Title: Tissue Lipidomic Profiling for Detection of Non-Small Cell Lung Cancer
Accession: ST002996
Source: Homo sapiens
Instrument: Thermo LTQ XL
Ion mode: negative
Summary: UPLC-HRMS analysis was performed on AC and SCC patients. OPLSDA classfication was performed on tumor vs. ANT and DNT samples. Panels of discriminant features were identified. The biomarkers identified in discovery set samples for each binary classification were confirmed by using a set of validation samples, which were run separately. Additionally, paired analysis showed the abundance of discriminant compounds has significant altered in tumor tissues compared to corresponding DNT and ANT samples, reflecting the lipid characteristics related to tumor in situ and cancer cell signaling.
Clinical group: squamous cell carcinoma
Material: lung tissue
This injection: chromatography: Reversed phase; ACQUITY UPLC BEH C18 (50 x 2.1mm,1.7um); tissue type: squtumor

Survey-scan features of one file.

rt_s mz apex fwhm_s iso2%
513 295.0646 9.7e5 39 -
516 736.5294 1.7e6 25 12
520 840.6117 7.6e5 29 14
521 112.9842 4.7e6 12 -
523 863.5662 9.3e6 27 16
523 716.5244 6.4e6 31 12
523 948.6196 6.6e5 24 21
527 766.5407 4.4e7 28 14
528 793.5565 1.8e6 28 8
530 762.5664 1.9e6 24 -
530 762.5309 7.8e5 15 -
531 792.5528 3.5e6 29 -
532 596.5265 9.5e5 20 -
536 381.0846 5.9e5 51 -
537 889.5816 2.2e6 30 -
541 788.5463 5.1e7 27 14
541 191.0190 1.1e7 84 -
541 838.5982 1.9e6 22 -
541 111.0074 5.8e5 177 -
542 856.6079 5.9e6 28 17
545 775.5496 1.1e7 30 -
547 774.5451 1.1e7 20 -
547 818.5936 1.4e6 28 14
552 742.5403 1.4e7 32 12
552 750.5453 1.3e7 21 -
552 814.5612 2.4e6 44 -
553 764.5819 2.3e6 22 -
553 802.5623 1.3e6 25 -
557 815.5646 1.2e6 42 -
557 801.5658 7.8e5 20 -
558 790.5976 4.0e6 24 10
559 279.0892 1.1e6 109 -
559 765.5853 1.0e6 22 -
564 129.0180 5.7e5 94 -
566 840.6131 1.7e6 22 15
566 814.5982 6.7e5 35 -
566 816.6129 5.8e5 43 -
571 112.9842 5.1e6 22 -
582 112.9842 5.8e6 16 -
582 882.6242 2.5e6 24 18
583 792.5551 3.8e6 27 -
588 768.5556 6.2e6 30 13
590 932.6244 1.0e6 31 22
592 750.5460 3.6e7 24 13
593 700.5297 9.5e6 24 11
594 776.5606 6.8e6 24 -
594 1092.6620 6.6e5 22 23
594 730.5397 6.1e5 21 -
595 915.5971 8.6e5 17 -
602 112.9842 5.3e6 15 -
609 627.5325 1.1e6 17 9
610 112.9842 7.2e6 8 -
610 600.5137 7.1e5 37 38
611 610.5423 5.3e6 20 9
614 806.5927 1.0e7 22 13
614 678.5298 3.3e6 22 10
617 112.9842 7.7e6 20 -
617 803.6289 1.8e6 23 13
618 726.5452 2.6e6 44 13
623 832.6087 2.0e7 34 15
623 858.6239 4.2e6 48 -
625 636.5580 6.9e5 26 -
630 794.5714 8.4e6 23 15
630 855.6605 3.9e6 27 15
631 662.5739 7.4e5 28 -
637 860.6303 6.3e5 48 -
640 688.5894 8.3e5 38 -
641 112.9842 7.4e6 12 -
647 776.5607 4.0e6 27 -
648 884.6395 6.6e5 47 -
658 753.5641 8.5e5 46 -
658 865.5817 6.8e5 26 19
659 609.5583 6.1e5 22 -
674 744.5565 1.8e7 28 12
681 842.5925 9.9e5 41 16
683 770.5714 1.9e6 53 -
686 816.5771 1.5e6 40 16
694 816.6140 6.2e5 29 -
702 778.5772 6.9e6 26 14
722 112.9842 8.2e6 82 -
734 370.1404 1.3e6 39 -
734 341.1256 8.4e5 35 -
735 279.0893 1.0e6 32 -
736 371.1367 4.6e6 47 3
738 455.1022 1.5e6 67 4
740 404.1048 2.9e6 50 -
740 379.0826 6.1e5 51 -
741 112.9842 9.1e6 57 -
741 126.9037 8.9e5 164 -
742 377.0858 1.9e6 50 -
743 702.5453 6.4e5 30 -
755 728.5611 3.4e6 34 -
781 295.0647 3.2e6 114 -
785 112.9842 8.5e6 5 -
788 732.5769 1.6e6 29 13
794 706.5611 4.4e6 10 10
795 655.5639 1.4e6 16 9
796 638.5736 6.8e6 16 10
796 628.5447 1.1e6 13 33
797 758.5925 9.2e6 12 13
797 754.5763 8.2e5 25 -
797 936.6712 6.2e5 17 -
800 690.6054 3.7e7 13 13
800 831.6606 1.2e7 17 15
800 707.5950 5.9e6 10 12
800 680.5761 4.7e6 9 -
800 681.5794 3.3e6 10 -
800 682.5742 1.9e6 9 10
801 857.6766 2.2e7 35 -
801 860.6396 3.4e6 18 17
801 1016.7269 1.3e6 22 22
801 834.6231 1.1e6 25 19
801 772.5121 9.1e5 13 -
801 696.6155 8.2e5 13 13
801 654.5603 7.1e5 12 -
802 664.5894 6.5e6 13 12
802 883.6921 7.3e5 16 20
804 788.5454 2.5e6 46 14
804 778.5773 2.4e6 21 -
804 886.6551 1.9e6 20 20
804 912.6712 1.7e6 13 22
804 766.5400 1.3e6 32 -
804 126.9037 1.0e6 14 -
804 925.6636 6.4e5 37 -
805 804.5791 7.8e5 27 -
805 830.5922 7.6e5 24 -
807 871.6652 9.0e5 8 -
807 893.6667 6.7e5 8 33
808 854.6735 9.6e6 10 18
808 798.6026 3.3e6 14 14
808 780.5917 1.7e6 16 -
808 848.6171 1.3e6 9 -
808 922.6583 6.1e5 10 21
809 772.5869 6.8e6 10 13
809 816.5769 7.4e5 31 -
809 833.6119 6.9e5 20 -
810 828.6579 5.3e6 9 15
810 870.6240 3.2e6 12 15
810 822.6026 1.2e6 9 -
810 776.5604 5.8e5 42 -
810 818.6292 5.6e5 12 -
811 859.6853 4.8e6 29 15
811 191.0190 2.5e6 27 -
811 844.6477 1.2e6 20 35
811 637.5895 6.2e5 8 -
812 844.6084 7.2e6 10 15
812 750.5451 1.6e6 40 -
812 824.6174 1.0e6 12 17
812 885.5506 9.2e5 30 -
812 834.6784 9.0e5 9 -
812 640.5894 7.8e5 9 -
812 938.6866 7.2e5 15 28
812 767.5434 6.4e5 29 27
812 842.5920 6.2e5 29 -
813 832.6092 1.5e6 21 -
813 871.6969 9.6e5 9 21
813 742.5408 5.8e5 30 -
815 678.6051 3.5e6 14 12
816 710.6322 1.5e6 9 13
817 845.6769 7.8e6 9 15
817 652.5893 1.6e6 8 12
817 746.5934 5.7e5 9 13
818 922.6936 1.4e6 8 21
818 704.6209 6.0e5 9 -
819 708.6186 1.1e6 10 -
822 173.0082 1.4e6 37 -
823 832.6213 3.7e6 6 -
823 756.5919 3.5e6 9 -
823 126.9037 1.6e6 21 -
824 806.6089 1.6e6 9 -
824 404.1046 1.4e6 10 -
825 1180.7956 3.9e6 8 23
825 377.0857 1.7e6 12 33
825 782.6080 8.7e5 15 -
826 676.6257 3.4e6 9 12
826 842.6735 1.6e6 9 17
827 808.6233 7.5e5 13 -
827 858.6274 6.0e5 20 -
829 888.6706 2.9e6 10 19
829 650.6101 1.6e6 9 12
829 964.7024 9.9e5 8 -
830 914.6865 3.4e6 12 19
830 885.7074 2.0e6 9 15
830 862.6551 9.3e5 8 20
830 774.5261 9.2e5 20 -
831 682.5918 5.6e6 13 40
831 709.6107 5.5e6 15 11
832 692.6214 1.3e8 9 12
832 859.6920 4.4e7 9 16
832 760.6079 1.8e7 9 12
832 1018.7423 2.8e6 10 24
832 646.6139 2.0e6 8 12
832 938.6858 7.6e5 9 -
832 736.6473 6.8e5 9 -
832 731.6297 5.8e5 8 -
833 927.6790 1.5e6 13 -
833 940.7020 1.2e6 15 34
833 799.6676 7.4e5 9 17
833 849.6625 5.8e5 16 44
834 666.6051 3.1e7 9 11
